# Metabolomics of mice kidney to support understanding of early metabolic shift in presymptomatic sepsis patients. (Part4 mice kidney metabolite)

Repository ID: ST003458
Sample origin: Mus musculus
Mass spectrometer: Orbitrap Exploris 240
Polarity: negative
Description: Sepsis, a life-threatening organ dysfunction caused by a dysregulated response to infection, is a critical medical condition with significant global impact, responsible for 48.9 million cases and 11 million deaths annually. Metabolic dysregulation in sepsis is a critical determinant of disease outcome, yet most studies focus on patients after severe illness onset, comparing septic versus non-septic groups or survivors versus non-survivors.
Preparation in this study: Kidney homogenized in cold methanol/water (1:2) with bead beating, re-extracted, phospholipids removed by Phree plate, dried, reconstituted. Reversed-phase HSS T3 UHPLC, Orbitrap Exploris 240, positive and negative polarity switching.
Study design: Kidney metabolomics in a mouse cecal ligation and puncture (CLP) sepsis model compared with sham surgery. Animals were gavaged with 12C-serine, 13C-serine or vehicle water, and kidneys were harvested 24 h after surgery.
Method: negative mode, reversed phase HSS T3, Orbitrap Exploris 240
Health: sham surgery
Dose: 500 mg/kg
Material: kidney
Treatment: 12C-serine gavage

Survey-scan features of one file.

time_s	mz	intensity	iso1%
79	161.009	4.9e5	-
79	311.884	4.8e5	-
79	365.085	4.4e5	-
80	365.049	2.5e6	-
80	224.804	9.5e5	-
80	188.942	8.4e5	17
80	347.038	7.8e5	-
80	226.801	7.5e5	-
80	182.059	5.1e5	-
80	242.080	4.3e5	-
80	143.952	3.8e5	-
80	329.028	3.8e5	-
80	185.022	1.3e8	4
80	371.051	1.8e7	9
80	231.932	8.8e6	-
80	187.942	7.2e6	-
80	406.112	7.2e6	13
80	110.985	5.1e6	1
80	202.079	1.3e6	15
80	279.945	1.1e6	-
80	284.947	9.1e5	-
80	232.931	8.8e5	25
80	152.996	8.4e5	-
80	611.000	7.0e5	-
80	157.931	5.0e5	-
80	316.739	4.0e5	-
80	229.937	3.9e5	-
80	185.947	3.8e5	-
81	260.125	2.6e6	10
81	446.155	4.6e5	-
81	503.176	4.4e5	-
82	317.147	1.1e6	15
82	309.887	6.7e5	-
82	157.037	5.7e5	-
82	289.115	5.6e5	11
83	334.076	6.8e5	-
84	189.088	1.0e6	9
84	206.103	6.5e5	9
84	215.160	6.2e5	8
84	146.082	4.5e5	-
84	261.073	4.1e5	-
85	160.842	8.4e5	2
86	273.910	1.5e6	-
86	275.907	8.5e5	-
86	197.808	6.6e5	-
86	195.811	4.9e5	-
86	125.873	4.2e5	-
86	215.869	4.3e5	-
88	256.059	2.5e6	9
88	159.078	4.9e5	-
88	334.076	1.7e6	11
88	308.099	9.7e5	15
88	328.036	4.1e5	-
88	220.083	3.6e5	-
89	87.009	1.4e6	3
90	149.046	7.6e5	7
91	273.910	2.7e6	5
91	237.934	1.3e6	5
91	247.963	5.0e5	-
91	296.917	4.2e5	-
91	155.874	7.1e5	-
91	157.872	5.3e5	-
92	178.978	6.8e5	3
92	225.897	6.1e5	4
92	215.869	6.0e5	-
92	135.902	5.4e5	-
92	125.873	5.4e5	-
92	206.973	5.0e5	-
92	217.866	3.6e5	-
92	127.870	3.6e5	-
93	88.040	1.7e6	3
93	235.926	1.6e6	4
93	145.931	1.3e6	2
93	100.934	9.7e5	-
93	130.062	5.5e5	-
93	198.936	4.2e5	-
93	129.936	3.9e5	-
93	112.986	4.0e6	-
93	68.996	1.0e6	-
93	173.009	8.7e5	7
93	247.094	8.3e5	-
93	99.009	4.9e5	-
93	189.088	4.8e5	-
94	305.013	2.7e6	8
94	226.996	1.9e6	7
95	166.018	7.1e5	4
96	133.014	1.5e7	4
96	115.004	2.0e6	4
96	331.948	4.2e5	-
97	207.051	4.5e5	-
97	275.089	3.7e5	10
99	160.842	3.5e5	3
102	125.873	1.1e6	-
102	145.931	1.0e6	-
102	135.902	9.8e5	-
102	127.870	6.6e5	-
103	207.837	4.8e5	-
103	100.934	4.3e5	-
104	225.897	1.4e6	3
104	215.869	1.2e6	2
104	205.840	4.7e5	-
104	197.902	3.6e5	-
106	132.868	3.9e5	-
107	254.982	2.6e6	7
110	332.068	2.5e6	12
110	68.996	9.8e5	1
110	217.004	5.7e5	-
110	288.078	5.0e5	-
110	378.073	4.7e5	-
110	419.933	3.6e5	24
110	262.003	3.4e5	7
110	145.931	1.6e6	2
110	260.994	1.0e6	-
110	89.024	5.0e5	-
113	356.099	1.1e6	17
114	203.104	6.9e5	9
115	206.973	6.8e5	-
116	235.926	1.6e6	-
116	178.978	7.3e5	-
116	137.899	3.9e5	-
119	125.873	1.2e6	-
119	317.937	6.2e5	8
119	100.934	6.2e5	-
119	129.936	3.6e5	-
122	215.868	1.5e6	2
122	205.840	6.1e5	-
122	207.837	6.1e5	-
122	207.931	5.4e5	3
122	225.897	1.5e6	-
122	125.873	1.4e6	3
122	135.902	1.3e6	3
122	227.894	4.8e5	3
122	197.902	4.1e5	-
125	187.042	3.8e6	5
125	231.967	3.2e6	3
125	186.046	8.9e5	6
125	202.079	4.9e5	13
125	232.976	3.8e5	8
125	313.004	3.6e5	19
126	89.024	4.6e7	3
126	227.937	5.6e5	-
126	229.952	3.7e5	-
127	243.968	8.2e6	-
127	173.962	1.3e6	-
127	244.968	9.3e5	14
127	155.952	7.1e5	-
127	231.099	5.1e5	11
127	199.978	4.3e5	-
127	241.974	4.0e5	27
131	132.868	3.5e5	-
135	100.934	7.6e5	-
135	171.947	5.8e5	-
135	243.968	4.3e5	-
135	201.957	3.6e5	-
140	292.966	8.4e5	-
140	396.012	4.0e5	18
140	148.044	3.7e5	-
143	100.934	7.9e5	-
150	111.020	2.0e6	4
150	68.996	7.8e5	-
150	132.868	4.1e5	-
152	205.840	7.5e5	2
153	215.868	1.9e6	2
153	125.873	1.8e6	-
153	127.870	1.1e6	-
153	100.934	6.5e5	-
154	100.934	9.2e5	-
154	129.936	4.5e5	-
157	128.035	1.9e6	5
157	252.900	1.6e6	3
157	262.929	1.1e6	6
157	288.877	8.9e5	6
157	345.966	4.3e5	12
158	272.958	5.7e5	9
165	100.934	4.5e5	-
171	287.926	3.5e6	7
171	297.955	1.5e6	9
171	307.984	9.6e5	9
171	68.996	8.0e5	-
171	291.920	3.5e5	8
174	100.934	6.5e5	-
180	125.873	1.6e6	-
183	245.114	3.6e5	10
185	187.109	4.5e5	8
186	100.934	4.6e5	-
192	125.873	1.7e6	-
197	100.934	5.8e5	-
202	100.934	1.3e6	-
202	129.936	5.9e5	-
202	116.929	3.4e5	-
206	68.996	4.7e5	-
210	225.897	2.4e6	-
210	135.902	2.0e6	-
210	227.894	7.7e5	4
210	137.899	6.3e5	-
210	197.902	6.3e5	-
221	100.934	6.7e5	-
227	167.021	3.6e5	6
230	275.010	7.0e5	-
235	100.934	4.0e5	-
